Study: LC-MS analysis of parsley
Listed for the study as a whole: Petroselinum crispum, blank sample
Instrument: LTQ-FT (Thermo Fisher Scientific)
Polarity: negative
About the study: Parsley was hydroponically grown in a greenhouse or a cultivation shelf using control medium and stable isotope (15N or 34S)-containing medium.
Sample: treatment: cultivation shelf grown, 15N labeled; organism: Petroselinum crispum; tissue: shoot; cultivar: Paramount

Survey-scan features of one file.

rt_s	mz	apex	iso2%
3383	371.5369	2.6e4	-
3383	1114.8248	2.6e4	-
3385	1127.6539	1.1e5	-
3385	518.4664	8.2e4	-
3385	1114.2660	6.0e4	-
3385	561.6372	5.8e4	-
3385	480.1725	5.6e4	-
3385	1115.4431	5.3e4	-
3385	520.3427	5.2e4	-
3385	557.1598	4.4e4	-
3385	1205.3702	4.3e4	-
3385	481.7811	4.1e4	-
3385	565.6132	3.9e4	-
3385	556.9872	3.7e4	-
3385	557.2707	3.6e4	-
3385	1115.5466	3.5e4	-
3385	557.1765	3.5e4	-
3385	1116.5181	3.0e4	-
3385	1116.5633	2.5e4	-
3385	564.4300	2.3e4	-
3387	1117.2050	8.6e4	-
3387	1354.0222	7.4e4	-
3387	674.4885	6.7e4	-
3387	1108.4751	6.2e4	-
3387	1124.5627	5.8e4	-
3387	1106.1227	5.6e4	-
3387	1115.0160	5.4e4	-
3387	516.7277	5.2e4	-
3387	557.0941	4.2e4	-
3387	449.9442	4.1e4	-
3387	557.1642	4.0e4	-
3387	425.2037	4.0e4	-
3387	557.1834	3.9e4	-
3387	1208.2831	3.8e4	-
3387	1115.0016	3.6e4	-
3387	957.1293	3.5e4	-
3387	1114.9561	3.4e4	-
3387	1104.8456	3.2e4	-
3387	1127.9355	3.1e4	-
3387	1114.7913	2.9e4	-
3387	1116.6997	2.8e4	-
3387	1113.2559	2.5e4	-
3390	482.1040	8.1e4	-
3390	557.1519	7.3e4	-
3390	450.5081	6.6e4	-
3390	1117.3242	6.1e4	-
3390	1115.0913	6.0e4	-
3390	562.5160	5.9e4	-
3390	1115.0612	5.8e4	-
3390	368.5086	5.3e4	-
3390	1116.1564	5.2e4	-
3390	745.5439	4.9e4	-
3390	559.8880	4.4e4	-
3390	557.0940	4.4e4	-
3390	1103.8619	4.2e4	-
3390	838.2080	3.8e4	-
3390	1116.4130	3.8e4	-
3390	325.1560	3.8e4	-
3390	749.4294	3.7e4	-
3390	557.0835	3.7e4	-
3390	527.0747	3.5e4	-
3390	1114.9711	3.4e4	-
3390	1116.4883	3.3e4	-
3390	554.2691	3.3e4	-
3390	1116.1124	3.2e4	-
3390	1116.5487	3.1e4	-
3390	1107.1110	3.0e4	-
3390	1114.8656	2.4e4	-
3390	513.1512	2.3e4	-
3392	837.7053	8.1e4	-
3392	564.7248	5.3e4	-
3392	368.5118	3.7e4	-
3392	1394.7752	3.7e4	-
3392	560.0202	3.5e4	-
3392	1114.9261	3.3e4	-
3392	290.9304	2.7e4	-
3392	1114.8085	2.6e4	-
3394	1396.8532	1.0e5	-
3394	483.0757	7.1e4	-
3394	552.7807	4.7e4	-
3394	539.6015	4.1e4	-
3394	1115.7144	3.9e4	-
3394	557.1956	3.0e4	-
3394	561.0531	2.7e4	-
3394	1116.6090	2.5e4	-
3394	325.1668	2.3e4	-
3396	111.4278	9.7e4	-
3396	614.1754	9.5e4	-
3396	690.9440	9.4e4	-
3396	349.0931	8.4e4	-
3396	552.7587	7.7e4	-
3396	691.1526	6.7e4	-
3396	345.4788	6.0e4	-
3396	502.5104	4.5e4	-
3396	448.2613	4.1e4	-
3396	557.1877	3.2e4	-
3396	563.9872	3.1e4	-
3396	394.8322	3.0e4	-
3396	557.0665	2.6e4	-
3396	557.2197	2.4e4	-
